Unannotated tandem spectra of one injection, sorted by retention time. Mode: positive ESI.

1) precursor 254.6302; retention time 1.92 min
83.0600 65
84.0441 849
84.0777 88
86.0965 268
87.0872 50
98.0589 61
110.0710 999
111.0756 123
116.0683 116
120.0835 91
129.1027 106
130.0660 56
133.0599 53
141.0634 84
143.1214 119
147.1159 65
151.1290 49
156.0713 53
158.1226 68
159.0563 55
166.0596 115
169.0573 71
181.1115 81
196.1183 63
197.1307 75
227.1161 559
228.1157 101
251.1558 61

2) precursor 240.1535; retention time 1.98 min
83.0598 66
84.0814 39
85.0395 41
86.0970 999
93.0495 38
108.0789 41
110.0715 558
116.0620 56
122.0902 46
125.0140 48
156.0784 80
166.0611 340
177.0812 45
178.1318 127
181.1125 41
186.1247 38
190.1341 56
192.0418 62
193.1073 38
197.1232 50
217.1609 99
223.1570 120
225.1186 45
229.1525 97
231.1578 38
234.1261 132
235.1231 111
240.1538 92

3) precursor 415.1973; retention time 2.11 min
76.0390 35
84.0796 37
86.0962 47
91.0539 76
110.0711 78
116.0713 36
119.0498 65
129.1022 42
136.0758 999
137.0799 101
157.0974 66
185.0968 40
199.1172 31
205.1197 30
209.1060 40
213.1243 49
227.1145 275
228.1201 50
239.1050 115
244.1409 151
273.1462 36
282.1522 91
287.1446 34
354.6812 46
355.1755 30
363.6880 46
379.2121 60
407.2037 104

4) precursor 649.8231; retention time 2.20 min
84.0434 64
110.0705 101
155.0932 57
166.0597 58
176.0823 63
193.1083 84
204.0777 68
207.1243 66
217.1195 424
221.1041 227
235.1202 165
266.1263 75
276.1099 57
285.1028 148
310.1436 78
314.1731 999
315.1746 164
349.1632 128
363.1805 101
388.1732 75
391.1773 53
413.1623 162
493.2401 229
493.7403 134
541.7639 126
542.2648 79
617.8245 51
649.8221 767

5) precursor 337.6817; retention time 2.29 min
84.0437 85
84.0801 23
115.0867 29
116.0705 21
130.0497 169
136.0757 135
143.1183 733
144.1213 44
147.0766 206
171.1135 148
227.1041 108
233.1294 183
234.1328 25
244.1304 999
245.1328 89
261.1245 145
268.1668 42

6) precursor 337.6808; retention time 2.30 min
84.0447 71
101.0702 20
115.0868 31
130.0496 160
136.0755 112
143.1181 735
144.1207 40
147.0766 199
171.1131 157
227.1033 110
233.1292 185
234.1315 20
244.1302 999
245.1329 88
261.1247 142
268.1671 41

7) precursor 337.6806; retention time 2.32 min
84.0442 66
86.0959 31
115.0868 23
120.0802 37
130.0500 154
136.0759 113
143.1180 734
144.1210 34
147.0762 178
171.1128 164
227.1027 119
233.1292 185
234.1339 26
244.1301 999
245.1333 118
261.1248 133
268.1668 52

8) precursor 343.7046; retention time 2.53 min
86.0960 115
112.0873 141
116.0706 42
120.0805 123
127.0863 107
142.0978 332
142.1201 46
155.0812 84
156.0950 209
157.1075 51
169.1088 164
183.1501 50
185.1657 117
186.1356 152
197.1039 91
213.0874 27
213.1615 60
214.1306 311
215.1354 36
216.1344 41
217.1344 50
229.1557 999
230.1139 36
230.1583 128
231.1348 33
231.1688 27
243.1343 46
311.1841 97

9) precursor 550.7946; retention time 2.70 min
86.0962 23
116.0701 27
120.0813 41
127.0863 55
133.0609 44
136.0760 272
137.0789 27
155.0814 188
183.1500 96
213.0876 91
217.1344 142
230.1142 999
231.1178 118
235.1449 164
236.1490 26
240.1728 27
245.1292 93
252.1342 37
263.1400 83
337.2257 131
338.2279 23
360.1938 41
365.2210 184
366.2238 38
399.2068 31

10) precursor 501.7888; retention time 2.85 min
86.0965 457
119.0500 50
120.0815 181
127.0867 92
136.0757 465
155.0812 254
183.1511 77
185.1651 539
186.1694 79
188.1436 77
213.1605 457
214.1644 80
217.1338 262
229.1550 999
230.1593 127
233.1295 63
245.1292 161
261.1259 81
286.1758 188
287.1760 68
376.2283 59
383.2317 513
384.2346 112
388.1886 57
399.2040 263
400.2085 53
408.1939 52
473.2815 62

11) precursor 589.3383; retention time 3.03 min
86.0949 57
116.0703 47
134.0248 84
148.1120 39
151.0501 373
152.0354 125
152.0521 72
156.0798 64
163.0491 211
177.1086 44
183.1496 54
184.0763 336
219.1153 276
229.1550 386
230.1120 127
230.1560 62
236.1400 350
237.1274 89
244.1286 70
245.1107 95
264.1355 441
265.1364 43
319.1454 70
326.1474 42
326.2093 999
327.2125 203
347.1425 122
474.7453 60

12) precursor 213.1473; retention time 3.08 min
86.0972 31
87.0982 13
93.0679 8
120.0861 8
134.1104 7
138.0549 8
144.0786 11
145.0708 20
150.1388 7
153.0840 10
155.1073 10
165.0138 17
166.0735 6
167.1438 6
169.0380 6
170.0417 13
170.0883 9
173.0338 12
177.0182 10
177.0782 16
184.1539 8
195.0965 11
198.0221 13
198.1251 12
201.9895 11
210.0507 21
211.1508 12
213.1469 999

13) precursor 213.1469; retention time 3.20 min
81.0695 19
87.1011 17
90.8963 14
100.0587 28
123.0906 21
123.1178 29
131.9165 11
140.1433 25
143.9960 16
154.0737 17
155.0836 34
167.1248 21
168.1051 14
170.0977 21
171.0995 33
185.1647 13
186.1136 13
189.0387 21
190.0664 19
195.1161 13
211.1238 14
211.1505 29
213.1475 999

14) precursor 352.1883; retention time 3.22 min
84.0440 22
116.0701 75
123.0556 125
137.1099 30
139.0888 29
149.0710 31
167.1169 36
179.1187 665
180.1257 49
195.1182 25
207.1174 37
235.1097 999
236.1131 80
352.1888 521

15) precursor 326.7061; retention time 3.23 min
84.0444 190
87.1046 164
98.0592 195
110.0732 184
116.0656 256
126.1328 333
130.0511 328
132.1041 159
147.0694 184
148.0965 200
156.0707 190
168.1384 615
168.1610 251
169.0997 215
181.0800 236
185.1635 661
197.1306 277
212.1103 297
213.1554 440
223.0818 164
244.1311 999
276.8817 174
281.2239 195
285.2219 333
293.3633 164
307.1119 205
310.2014 282
325.1184 200

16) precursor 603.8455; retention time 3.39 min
86.0970 431
101.0688 171
120.0805 404
126.0522 116
136.0783 404
154.1220 448
155.0812 165
182.1165 123
183.1517 138
193.1348 104
199.1071 171
217.1347 376
227.0989 186
230.1145 999
238.1236 189
245.1268 128
253.1965 197
337.2292 257
342.1808 323
344.1826 786
345.1866 221
365.2273 107
368.7184 113
432.2602 140
455.2190 135
455.2721 150
583.3285 416
584.3441 117

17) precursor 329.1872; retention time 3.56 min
84.0480 30
86.0918 29
94.0298 72
105.0700 32
118.0639 30
120.0820 51
130.0489 26
137.0461 30
143.1156 40
147.0774 55
148.0757 999
149.0799 71
159.0224 28
169.0635 36
185.1624 52
197.1368 25
208.0374 33
208.0988 681
208.2513 41
209.0958 28
209.1218 24
227.1021 44
231.1796 23
244.1305 124
245.1421 42
269.1615 29
294.1601 25
329.1898 756

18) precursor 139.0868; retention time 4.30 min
80.9426 44
95.0618 88
98.9806 135
115.0111 103
116.9731 88
117.9485 123
120.0382 179
121.0778 514
122.0292 115
128.0366 76
139.0882 999

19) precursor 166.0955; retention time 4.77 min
80.0477 128
84.0403 83
84.9587 436
102.9696 71
103.0590 165
120.0805 195
121.0860 56
122.0841 75
124.0888 541
125.0046 83
125.0915 154
125.9845 109
133.0568 68
137.0719 71
137.1154 131
139.1171 41
140.0495 105
141.0627 94
151.1225 75
166.0992 999

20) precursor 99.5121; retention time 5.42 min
88.0015 78
96.0097 74
97.0101 999
97.1362 48
98.0115 104

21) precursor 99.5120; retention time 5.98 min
80.9754 76
84.9488 60
88.0032 233
88.0243 120
97.0089 999
97.0308 63
97.0709 113

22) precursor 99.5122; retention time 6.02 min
88.0060 72
97.0094 999

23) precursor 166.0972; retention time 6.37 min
77.0255 120
84.9596 142
98.0669 94
115.9619 73
121.0783 120
122.0870 167
124.0873 821
125.0705 116
125.0892 69
139.0825 84
142.0216 105
147.0962 69
148.0225 76
149.0880 124
162.0076 69
166.0994 999

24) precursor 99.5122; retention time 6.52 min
74.9385 59
87.9885 54
88.0038 194
93.0027 64
97.0085 999
97.0373 59
98.0080 125

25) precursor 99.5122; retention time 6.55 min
79.0009 98
88.0047 224
89.0003 73
97.0091 999
98.0097 216

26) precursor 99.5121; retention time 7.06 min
85.9389 75
88.0036 502
89.0025 81
91.9421 57
96.9569 57
97.0098 999
98.0084 96

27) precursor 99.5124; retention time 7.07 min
74.9385 78
88.0051 260
97.0103 999

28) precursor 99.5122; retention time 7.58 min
76.9325 80
79.9968 118
88.0045 482
88.9987 111
97.0087 999
98.0053 108

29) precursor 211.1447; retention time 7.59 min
86.0961 378
110.0695 41
137.0703 41
138.1131 76
138.9219 93
154.0745 58
164.0556 82
168.0806 89
171.1947 79
183.1467 130
211.1466 999

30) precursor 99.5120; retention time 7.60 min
74.9345 111
88.0031 526
97.0110 999
98.0038 116

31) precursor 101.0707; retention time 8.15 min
98.0072 135
101.0712 999

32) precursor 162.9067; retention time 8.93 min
75.9258 333
83.0640 545
114.9517 318
117.9778 318
120.0549 363
121.0930 363
122.0724 167
124.0836 696
133.9787 999
135.9621 242
142.0657 484
146.0908 288
147.0781 167
147.0964 394
148.9632 378
162.9068 333

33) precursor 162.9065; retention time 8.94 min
77.9399 479
83.0559 440
94.0665 600
95.0610 360
107.0623 320
116.9719 420
121.0846 560
123.0932 999
124.0711 420
132.9658 340
136.0773 580
147.0904 819
158.9597 360

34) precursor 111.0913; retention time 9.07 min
78.9942 36
88.0043 245
93.0033 103
97.0085 229
98.9974 103
106.0144 329
106.1020 48
107.0139 85
111.0932 999

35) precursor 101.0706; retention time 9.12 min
100.0539 54
101.0710 999
101.1088 139

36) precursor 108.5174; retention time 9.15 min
108.0531 322
108.0829 999
108.9012 185

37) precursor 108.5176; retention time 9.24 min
92.0480 999

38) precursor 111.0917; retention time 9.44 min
88.0032 120
97.0084 170
100.0116 50
106.0153 221
107.0111 41
111.0900 999

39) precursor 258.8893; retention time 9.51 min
90.9760 999
100.9641 61
107.9604 52
127.0878 91
145.0994 91
155.1395 48
163.0757 56
163.1250 65
173.0800 96
185.1212 78
188.0962 74
189.0573 178
191.9000 104
201.1051 100
205.0744 126
216.1697 74
217.0766 91
227.0822 148
229.1706 74
233.9516 70
240.2341 117
257.1543 82

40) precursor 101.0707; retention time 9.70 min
100.0713 82
100.8758 31
101.0704 999
101.1043 132

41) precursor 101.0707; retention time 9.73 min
98.0059 54
101.0718 999

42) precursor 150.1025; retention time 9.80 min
80.9495 262
82.9392 83
93.0538 83
109.0778 110
110.0608 83
111.0637 216
111.0906 110
123.0968 106
124.0856 92
135.0736 175
150.1046 999

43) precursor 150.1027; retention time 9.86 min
80.9439 79
92.0430 48
106.0647 88
110.0640 194
111.0542 123
117.0571 101
133.0779 180
134.0656 123
137.0948 110
150.0998 999

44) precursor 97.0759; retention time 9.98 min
92.0486 38
97.0753 999

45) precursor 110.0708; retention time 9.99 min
97.0093 42
110.0707 999

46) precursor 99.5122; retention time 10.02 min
74.9406 31
79.0003 75
87.0031 33
88.0033 371
88.9999 25
97.0093 999
98.0052 133

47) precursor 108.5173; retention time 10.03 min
78.0016 28
82.9968 21
83.9993 21
86.0060 65
87.0032 999
88.0033 48
95.0120 118
96.0090 898
97.0109 120
98.0122 112
99.0764 20
99.9487 41
105.0104 100
106.0149 250
107.0137 35

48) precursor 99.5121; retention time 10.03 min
74.9366 62
78.9994 74
84.9457 20
87.0045 132
88.0035 455
88.0236 22
89.9504 24
90.9485 53
96.0094 138
97.0091 999
98.0049 110

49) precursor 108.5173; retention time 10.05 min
77.9983 90
86.0067 47
87.0043 999
87.1150 28
90.9453 31
95.0118 80
96.0087 874
97.0100 91
98.0096 61
99.9468 24
104.0154 42
105.0015 32
106.0129 50
106.0331 25

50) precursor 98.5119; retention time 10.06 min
78.9996 20
87.0040 743
88.0038 69
88.9529 27
90.9469 34
95.0146 25
96.0085 999
97.0096 185

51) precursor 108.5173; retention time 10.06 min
77.9983 80
86.0069 75
87.0042 999
91.0394 22
95.0092 51
96.0090 963
98.0131 24
99.0132 84
105.0140 70
106.0105 22
106.0398 30

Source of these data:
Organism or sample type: Klebsiella pneumoniae
MS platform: maXis 4G
Preparation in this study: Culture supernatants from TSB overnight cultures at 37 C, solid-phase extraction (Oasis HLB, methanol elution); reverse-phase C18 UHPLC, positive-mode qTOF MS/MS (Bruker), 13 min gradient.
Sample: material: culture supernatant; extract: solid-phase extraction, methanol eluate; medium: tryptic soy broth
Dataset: AMG Bloom Attack
Accession: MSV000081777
